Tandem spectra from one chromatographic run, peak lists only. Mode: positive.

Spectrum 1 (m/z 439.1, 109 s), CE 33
161.1 [2];
174.0 [10];
213.1 [1];
220.1 [100]

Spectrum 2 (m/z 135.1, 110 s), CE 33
88.9 [100];
106.4 [1];
107.1 [2];
117.0 [1];
135.0 [17]

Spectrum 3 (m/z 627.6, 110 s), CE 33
188.1 [12];
193.2 [8];
211.2 [12];
219.1 [100];
220.2 [12];
267.3 [3];
285.3 [10];
391.5 [6];
447.5 [6];
465.4 [11];
544.5 [77];
545.5 [18];
570.5 [64];
571.6 [23];
584.5 [24];
585.5 [7];
596.5 [4];
609.5 [6]

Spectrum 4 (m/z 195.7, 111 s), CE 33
133.1 [1];
138.1 [17];
162.9 [18];
163.9 [100];
177.1 [7];
178.1 [5];
179.1 [3];
181.8 [5]

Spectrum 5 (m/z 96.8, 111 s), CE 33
95.8 [42];
96.9 [100]

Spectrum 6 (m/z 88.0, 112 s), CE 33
71.0 [1];
88.0 [100]

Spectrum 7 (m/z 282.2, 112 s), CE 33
150.0 [100];
151.1 [7];
204.7 [1];
206.0 [4];
206.9 [4];
250.2 [1];
263.1 [1];
264.0 [2];
265.1 [2]

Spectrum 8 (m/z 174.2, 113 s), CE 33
126.1 [11];
127.1 [63];
128.0 [100];
155.0 [2];
156.1 [5];
157.1 [5]

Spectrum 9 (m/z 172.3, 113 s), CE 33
124.1 [3];
125.1 [30];
126.1 [86];
127.1 [100];
153.9 [3];
155.0 [5];
156.0 [4]

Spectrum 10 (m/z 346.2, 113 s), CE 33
126.1 [4];
127.1 [5];
128.1 [3];
171.3 [4];
172.1 [82];
173.1 [85];
174.2 [100];
175.2 [3]

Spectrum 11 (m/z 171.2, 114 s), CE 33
122.9 [2];
124.0 [24];
125.0 [100];
126.0 [98];
153.0 [3];
154.0 [5];
155.0 [4]

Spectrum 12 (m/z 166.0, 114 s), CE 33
119.9 [100];
148.9 [4]

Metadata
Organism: Nicotiana tabacum
Material: leaf
Strain: White Burley
Method: LC-MS positive ion mode, Thermo LTQ
Study: M-CMV infected Nicotiana tabacum
